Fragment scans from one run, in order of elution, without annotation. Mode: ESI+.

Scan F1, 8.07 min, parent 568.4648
# Ion m/z  Height
130.066  18
182.058  23
196.097  17
246.788  18
256.104  17
266.152  24
298.311  38
299.080  20
300.290  17
301.098  21
313.101  100
314.102  24
314.141  19
338.113  17
340.120  29
341.128  42
351.116  27
353.130  38
366.129  22
393.240  19
401.039  17
411.204  55
423.204  20
424.206  22
437.217  33
438.227  20
439.240  23
451.235  37
465.255  26
479.266  34
507.293  29
517.317  17
535.331  77
536.348  39
553.341  95
554.353  22

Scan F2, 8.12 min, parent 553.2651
# Ion m/z  Height
113.060  17
147.064  13
194.162  15
233.069  20
251.057  20
270.190  16
272.082  13
296.140  18
299.193  44
299.318  15
299.673  18
300.197  24
300.228  16
306.124  15
307.975  15
403.141  13
415.755  20
415.901  15
419.178  25
420.886  13
439.943  13
454.225  14
461.202  15
477.334  13
486.875  13
495.292  15
505.198  14
519.406  13
521.944  15
536.029  17
539.362  10
548.996  18
550.353  14
550.484  14
551.357  100
551.506  10

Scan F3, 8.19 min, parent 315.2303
# Ion m/z  Height
72.036  26
97.966  35
101.856  26
151.102  40
175.062  33
183.951  31
185.115  41
204.954  29
230.932  26
230.993  34
255.261  30
257.183  27
259.189  37
285.301  26
295.226  35
296.262  43
297.236  40
297.339  29
298.204  29
301.094  35
313.119  29
313.162  29
313.212  100
313.263  26
313.354  33

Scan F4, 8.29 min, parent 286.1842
# Ion m/z  Height
51.984  3
60.029  3
116.108  3
146.060  3
147.062  3
148.070  3
157.054  3
172.055  3
175.068  4
186.052  3
186.095  2
188.070  5
191.183  3
202.187  3
225.222  3
228.752  3
229.221  3
240.142  3
240.916  3
261.247  3
275.110  3
277.173  3
284.289  3
286.180  100

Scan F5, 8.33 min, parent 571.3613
# Ion m/z  Height
76.070  13
135.000  13
190.188  12
196.077  14
266.155  12
298.313  27
313.109  34
325.129  12
327.106  19
329.092  17
339.143  12
355.157  15
391.270  12
404.982  12
406.320  13
411.201  45
413.225  13
424.212  22
425.211  17
447.277  13
464.237  13
465.253  25
479.276  12
506.599  12
525.305  14
535.332  35
536.338  23
553.339  53
554.347  30
555.359  24
556.366  21
557.362  20
559.065  12
568.479  15
569.229  100
569.318  22

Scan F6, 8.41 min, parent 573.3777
# Ion m/z  Height
112.053  7
119.083  12
129.962  7
182.059  10
217.069  7
224.105  9
266.151  10
270.178  11
286.101  10
301.095  15
313.124  9
332.075  9
337.096  10
339.119  10
341.125  19
351.107  12
359.044  8
405.221  8
411.204  17
429.223  10
466.344  7
507.320  8
531.282  10
535.327  51
536.336  25
537.347  44
538.346  15
553.347  29
554.350  19
555.359  49
556.364  29
557.359  10
570.230  16
571.225  16
571.358  45
573.371  100

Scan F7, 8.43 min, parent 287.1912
# Ion m/z  Height
106.936  62
120.042  54
142.084  49
151.053  50
157.058  54
159.051  58
160.080  56
173.063  49
175.062  82
178.070  61
184.076  59
186.089  49
188.066  77
192.089  47
198.083  46
208.100  51
220.936  60
221.945  60
225.166  58
229.126  49
238.065  52
243.281  61
249.292  50
258.044  58
268.265  52
273.211  52
276.186  51
277.928  55
283.918  53
285.109  48
285.186  46
285.279  100

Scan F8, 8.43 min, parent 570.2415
# Ion m/z  Height
123.072  17
182.059  23
196.076  24
213.217  17
266.151  19
280.165  18
299.094  20
300.086  27
309.104  17
312.151  16
313.098  53
314.102  41
315.109  16
317.100  17
327.108  27
336.090  17
339.111  16
351.112  25
352.125  19
355.138  27
393.168  17
414.214  16
423.205  24
426.228  18
427.206  18
431.661  18
435.194  16
452.247  17
535.333  32
536.328  17
537.348  54
538.357  37
553.334  47
554.349  26
555.352  100
556.348  54

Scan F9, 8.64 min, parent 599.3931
# Ion m/z  Height
170.035  7
182.058  7
204.152  8
296.196  8
300.088  10
301.092  27
301.209  16
307.811  7
313.099  17
327.022  8
329.085  13
340.067  7
341.134  11
355.107  8
355.140  7
381.160  7
401.186  7
419.202  8
469.240  7
492.277  10
544.000  8
561.341  10
562.342  9
563.364  23
564.362  8
579.356  9
580.366  9
581.369  44
582.277  7
582.378  14
595.387  8
596.347  12
596.380  17
597.374  44
597.429  12
599.386  100

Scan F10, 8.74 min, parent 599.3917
# Ion m/z  Height
257.249  23
298.816  23
301.103  45
306.229  24
311.298  30
314.097  51
315.231  24
321.119  23
327.109  29
339.113  29
340.118  30
355.135  24
393.153  33
395.179  23
401.186  24
411.216  31
436.486  25
437.227  27
439.209  26
439.241  50
464.279  25
465.262  26
477.247  28
479.297  26
490.323  24
492.281  29
493.285  23
561.353  25
562.350  23
563.363  48
579.355  57
581.371  100
582.371  70
596.346  71
596.378  70
597.365  100

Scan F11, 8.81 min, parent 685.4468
# Ion m/z  Height
207.030  22
209.146  19
219.975  18
237.227  25
283.258  18
299.060  18
301.207  18
311.257  26
327.223  57
349.178  23
355.070  19
357.169  21
359.013  20
360.251  27
402.171  22
471.462  18
495.279  31
515.238  18
532.639  27
542.504  18
547.473  38
548.474  18
565.073  20
574.177  18
590.511  22
609.424  18
617.192  18
664.459  19
665.458  20
666.458  33
669.657  29
682.143  21
683.294  19
683.369  20
683.435  100
683.703  18

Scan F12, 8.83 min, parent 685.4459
# Ion m/z  Height
111.042  3
243.117  2
271.760  2
280.269  2
281.054  2
298.094  2
299.112  2
304.955  2
323.258  2
325.215  2
327.224  2
338.212  2
353.216  2
355.918  2
376.044  2
381.306  4
404.273  2
451.917  2
485.121  2
485.296  2
495.266  2
502.211  2
503.330  2
515.599  2
547.474  2
548.477  3
602.685  2
619.339  2
649.535  2
651.397  2
664.460  3
666.422  2
666.597  2
676.936  2
683.433  11
685.436  100

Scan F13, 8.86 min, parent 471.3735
# Ion m/z  Height
124.074  61
191.059  49
200.949  50
221.113  77
239.870  50
262.184  69
268.213  76
270.980  57
274.229  76
302.206  50
326.651  59
327.234  62
332.851  69
332.946  51
337.170  51
339.230  78
343.222  62
346.044  50
385.236  49
387.136  50
390.420  47
399.291  58
403.145  61
405.197  68
414.158  49
427.208  61
434.203  51
459.277  59
459.789  50
468.297  49
468.803  57
469.252  49
469.360  51
469.389  100
469.421  54
469.550  59

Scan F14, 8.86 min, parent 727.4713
# Ion m/z  Height
146.980  3
271.993  3
300.928  4
301.209  4
374.036  3
402.091  3
404.113  3
467.277  3
473.326  3
521.503  3
561.391  4
592.326  3
595.366  4
600.381  4
646.314  5
655.338  3
685.143  4
685.435  100
686.438  46
687.441  12
688.438  6
703.447  4
706.469  3
725.479  4

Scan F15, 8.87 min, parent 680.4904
# Ion m/z  Height
71.931  13
115.094  17
231.077  15
259.173  28
300.100  12
301.201  13
328.221  13
334.254  16
340.279  16
351.730  13
357.176  17
395.207  17
415.179  15
419.263  14
439.202  41
440.213  16
441.217  14
445.267  12
495.049  15
495.263  88
495.877  12
496.268  48
528.259  13
550.488  14
551.329  54
552.278  14
552.344  24
608.390  12
637.246  14
663.021  13
663.454  100
664.456  62
665.453  19
676.088  12
677.474  20
678.436  13

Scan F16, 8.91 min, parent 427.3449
# Ion m/z  Height
121.098  7
136.981  8
137.973  7
146.089  9
158.959  9
226.252  10
226.954  12
234.761  7
244.266  7
273.031  6
273.193  8
287.186  7
287.689  8
288.188  7
289.154  7
291.216  9
292.208  8
294.222  7
295.195  12
300.194  13
301.198  9
303.245  6
307.257  7
313.214  7
321.198  7
327.224  7
328.679  7
332.217  7
340.401  6
349.041  7
355.130  6
361.979  8
381.994  6
424.273  7
424.326  7
427.341  100

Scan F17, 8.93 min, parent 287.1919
# Ion m/z  Height
147.043  45
154.133  50
159.049  100
159.975  49
174.052  53
194.096  50
199.062  54
203.090  50
214.142  47
216.932  56
235.060  50
243.083  47
258.220  60
267.078  48
268.264  65
274.116  50
278.181  50
282.311  56
285.167  46
285.195  50
285.335  87

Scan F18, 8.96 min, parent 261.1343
# Ion m/z  Height
99.977  6
120.999  7
128.894  8
130.087  7
147.068  4
172.962  6
175.061  11
176.066  8
178.963  8
186.097  7
188.067  8
214.882  5
238.735  7
241.152  7
247.248  7
259.074  5
259.114  7
261.131  100

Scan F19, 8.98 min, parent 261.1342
# Ion m/z  Height
67.080  5
135.002  10
135.111  4
137.135  6
147.067  4
159.095  4
163.212  4
167.093  6
174.988  7
175.062  8
176.065  6
179.147  4
187.054  5
188.075  4
189.081  5
192.939  5
195.098  4
200.104  4
202.119  6
245.758  6
255.990  5
259.080  4
259.109  7
259.154  5
261.131  100

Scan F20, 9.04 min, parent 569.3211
# Ion m/z  Height
140.066  5
158.964  12
195.173  6
226.951  13
242.221  5
265.251  11
266.256  7
267.117  5
269.228  5
283.260  11
284.263  5
293.318  5
294.939  10
311.200  5
315.237  5
316.165  6
352.242  5
362.925  17
363.926  4
430.912  12
441.160  5
505.333  4
508.540  6
529.348  5
530.505  7
547.831  5
552.484  5
555.360  10
556.363  6
566.958  5
567.276  10
567.315  12
567.370  9
567.416  7
569.313  100

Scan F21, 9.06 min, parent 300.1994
# Ion m/z  Height
97.098  42
139.036  45
149.062  66
158.013  58
170.168  43
184.070  47
184.891  42
191.053  48
196.075  46
239.240  86
253.108  54
257.246  47
260.238  47
263.158  49
270.172  61
272.166  47
279.174  53
281.209  42
283.181  100
283.265  42
287.189  46
291.188  64
298.173  48
298.263  51
298.308  65

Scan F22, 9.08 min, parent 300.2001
# Ion m/z  Height
92.092  76
137.137  62
154.063  52
170.059  55
171.064  98
176.074  55
187.171  52
222.084  57
228.180  56
249.150  62
256.149  70
257.246  76
258.143  56
263.086  55
267.172  63
272.173  57
275.252  54
278.158  63
279.174  95
282.047  55
283.175  70
286.179  60
291.207  82
298.313  100

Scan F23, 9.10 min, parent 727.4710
# Ion m/z  Height
148.058  7
176.994  6
178.094  5
184.072  16
195.003  5
220.938  6
290.184  5
292.048  5
316.228  6
327.232  9
388.853  5
388.951  7
441.280  5
474.933  5
505.368  6
550.820  5
560.354  6
571.986  5
585.354  6
588.410  5
610.280  5
657.365  6
664.462  6
671.182  6
677.900  7
683.220  6
683.949  5
685.433  100
685.519  8
686.436  67
687.442  11
687.527  5
702.324  6
724.456  5
724.516  7
725.484  9

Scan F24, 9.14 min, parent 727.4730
# Ion m/z  Height
66.898  6
124.999  8
128.936  8
135.004  7
158.964  5
166.061  6
184.072  42
186.118  6
205.193  6
215.130  5
250.918  5
255.153  5
257.133  5
270.990  6
337.177  5
360.175  6
362.945  5
430.929  6
455.285  5
463.195  5
548.477  5
562.489  5
583.251  6
586.354  6
589.488  5
623.413  7
647.112  6
663.051  5
668.441  5
680.772  7
685.433  100
685.926  6
686.436  74
687.432  24
688.445  10
723.952  5

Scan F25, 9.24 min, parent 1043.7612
# Ion m/z  Height
129.987  5
155.105  6
208.209  4
226.948  9
234.895  4
301.215  4
327.235  4
336.934  4
379.246  6
383.236  4
385.248  4
463.235  5
469.948  4
502.207  4
508.752  5
526.186  4
563.874  5
566.533  4
586.270  4
606.517  5
606.698  4
625.907  4
641.186  4
685.431  100
686.437  36
686.596  4
687.443  18
689.168  4
689.926  4
704.473  4
726.458  3
786.265  4
864.855  4
910.869  4
1023.252  4

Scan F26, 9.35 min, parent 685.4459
# Ion m/z  Height
120.964  38
146.985  17
164.005  24
226.052  13
226.950  13
236.034  17
243.937  14
248.178  14
261.955  16
262.103  18
288.912  17
295.182  13
326.214  13
352.048  14
422.325  15
434.224  13
480.915  14
482.972  17
487.061  13
504.654  17
521.458  14
547.475  14
549.484  20
549.664  15
557.101  13
573.478  13
593.814  16
599.237  18
600.846  13
620.285  15
633.606  17
661.379  16
665.450  14
681.766  22
683.357  21
683.435  100

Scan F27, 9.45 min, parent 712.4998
# Ion m/z  Height
66.088  31
106.866  22
120.966  60
135.004  33
164.006  59
226.954  25
228.953  31
234.139  25
265.962  25
297.198  24
323.159  24
352.245  27
352.948  23
381.296  41
415.219  24
442.250  25
455.278  24
495.266  23
497.460  33
538.501  26
549.486  68
550.481  33
576.941  24
646.562  23
669.438  37
670.873  23
679.455  29
698.549  28
708.457  52
708.515  24
708.940  34
709.458  100
709.521  28
710.144  24
710.466  65
710.966  25

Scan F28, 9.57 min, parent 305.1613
# Ion m/z  Height
45.952  7
129.903  5
155.984  8
185.964  7
212.233  5
228.223  7
231.935  5
242.940  5
265.185  6
286.183  6
289.183  4
302.058  6
303.063  6
303.103  14
303.141  21
303.180  4
305.158  100

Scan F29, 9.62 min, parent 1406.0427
# Ion m/z  Height
164.010  13
265.970  9
288.915  8
311.263  9
325.028  8
368.738  8
397.243  11
430.930  8
452.288  8
476.505  8
549.485  100
550.200  8
550.494  37
550.886  8
551.485  13
572.544  9
574.788  8
575.502  74
576.506  53
577.515  12
690.510  12
690.568  10
691.507  9
712.490  43
713.506  34
716.518  20
717.520  23
738.503  8
747.402  8
760.490  14
802.443  11
938.438  9
948.411  10
1127.331  9
1401.981  9
1406.041  13

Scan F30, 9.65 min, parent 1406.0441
# Ion m/z  Height
164.005  11
203.871  7
218.132  7
241.760  6
265.250  6
409.245  7
444.219  6
449.409  7
465.327  6
470.362  6
480.156  6
508.554  6
522.236  7
522.436  6
547.017  7
547.470  7
549.487  80
550.492  33
551.489  15
575.502  100
576.504  65
576.822  6
577.508  12
690.508  16
691.509  6
712.491  13
713.483  20
716.518  24
717.535  14
718.526  9
829.535  7
899.673  6
1067.801  6
1381.837  6
1404.007  8
1406.023  17

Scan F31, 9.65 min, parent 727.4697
# Ion m/z  Height
146.980  4
165.193  4
184.074  17
185.081  8
199.101  5
317.908  3
339.205  3
371.152  4
406.962  4
474.245  3
524.840  3
558.045  5
578.118  4
578.505  4
591.528  4
595.289  4
601.318  4
605.522  5
638.679  4
658.373  4
659.926  4
670.425  5
680.929  3
681.760  4
685.336  5
685.434  100
686.441  59
686.569  4
686.702  4
687.444  17
688.489  3
707.486  3
724.967  3
725.127  3
725.439  4
727.460  30

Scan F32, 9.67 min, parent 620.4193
# Ion m/z  Height
133.102  66
144.076  47
157.101  84
177.115  69
184.107  53
210.114  51
239.122  49
240.114  57
247.201  51
311.189  49
367.150  49
420.878  53
421.233  61
424.888  55
435.348  49
488.343  53
517.310  57
554.388  81
573.386  50
574.353  47
584.379  59
589.366  51
609.911  47
610.417  51
617.284  53
617.363  68
617.925  100
618.428  43
618.523  53

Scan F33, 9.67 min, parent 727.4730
# Ion m/z  Height
44.928  4
183.835  4
184.071  10
242.072  4
265.963  3
291.195  4
311.291  5
502.273  3
522.471  4
549.145  4
591.614  5
592.839  3
670.945  3
685.434  100
686.439  51
687.095  3
687.437  7
688.439  4
704.456  4
725.513  3

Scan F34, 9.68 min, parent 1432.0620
# Ion m/z  Height
164.005  7
226.231  6
226.947  7
312.282  7
341.106  6
384.350  6
409.377  6
452.285  6
527.413  6
540.872  7
549.480  10
575.498  100
576.504  41
577.509  16
581.365  6
656.480  6
675.524  6
690.510  9
712.486  25
713.491  17
716.520  12
717.528  9
732.033  6
734.465  8
737.966  6
738.495  43
739.510  14
757.558  6
760.524  6
761.495  6
802.446  8
861.819  6
1428.000  7
1429.010  11
1429.979  7
1432.041  13

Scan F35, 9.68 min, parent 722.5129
# Ion m/z  Height
94.109  7
95.083  9
112.123  8
133.086  10
157.016  8
186.113  7
265.146  9
282.281  7
311.298  9
340.291  7
344.081  8
385.255  7
454.268  7
532.791  8
534.703  10
549.494  7
569.272  7
575.501  8
576.499  16
576.587  9
577.204  9
577.505  58
578.512  15
579.531  10
580.537  9
583.165  7
637.602  9
657.367  8
684.937  8
685.432  100
686.438  35
687.129  8
708.782  7
718.524  12
719.516  13
720.503  11

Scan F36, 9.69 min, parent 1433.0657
# Ion m/z  Height
164.008  5
308.314  5
312.250  6
465.219  5
465.352  7
493.867  5
495.593  5
504.907  5
550.484  5
575.021  5
575.500  100
576.342  5
576.502  39
577.499  7
578.501  5
686.427  4
690.510  5
712.493  17
713.435  5
713.484  6
713.538  6
714.482  5
716.518  8
716.601  5
717.531  7
717.576  6
734.451  8
735.470  5
736.475  6
738.505  5
739.510  8
874.523  5
1286.408  5
1412.984  5
1428.001  5
1429.003  6

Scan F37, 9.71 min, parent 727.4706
# Ion m/z  Height
124.940  3
125.000  7
152.860  3
184.073  19
226.946  3
253.079  4
296.334  4
299.986  3
313.341  4
315.175  3
334.170  3
424.896  3
452.289  4
457.194  3
526.367  3
540.206  3
540.715  4
549.496  3
550.507  3
590.269  4
591.183  5
603.413  3
631.138  4
638.356  4
657.362  3
685.435  100
685.724  4
686.437  38
687.436  11
689.451  3
716.478  4
723.493  3
725.498  4

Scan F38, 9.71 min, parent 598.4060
# Ion m/z  Height
144.073  15
189.171  17
202.082  15
226.952  13
235.163  18
256.962  15
286.175  15
297.243  16
311.292  28
314.092  15
329.235  24
374.137  18
377.222  15
411.248  15
454.349  14
461.258  18
465.207  14
528.291  14
530.310  19
532.355  16
535.210  16
563.963  17
565.378  66
566.374  21
580.445  14
582.883  14
583.391  18
587.403  28
587.902  14
588.391  14
595.262  23
595.380  100
595.905  19
595.932  19
596.390  65
596.526  16

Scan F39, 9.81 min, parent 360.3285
# Ion m/z  Height
123.116  7
133.996  9
149.025  6
158.963  21
168.842  6
207.208  6
224.970  7
226.951  10
227.967  8
242.224  6
267.269  5
305.154  6
310.057  7
341.305  10
342.187  7
343.206  6
354.343  6
358.225  9
358.300  6
360.324  100

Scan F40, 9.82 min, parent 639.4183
# Ion m/z  Height
195.056  70
219.076  54
233.066  51
262.129  54
283.269  55
284.263  62
285.157  64
296.181  59
311.175  64
331.155  47
364.934  62
381.182  37
409.188  47
432.265  55
432.948  55
465.219  47
466.250  47
482.395  49
487.249  51
569.313  74
569.387  49
570.317  89
598.837  62
600.372  51
634.878  59
636.460  43
637.336  41
637.437  67
637.490  100
637.915  68

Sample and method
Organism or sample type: Pseudomonas
Instrument: maXis
Preparation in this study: Bacterial cultures extracted with ethyl acetate or methanol; LC-MS on a maXis qTOF.
Extract: ethyl acetate
Dataset: Pseudomonas Isolates HumanLung CF
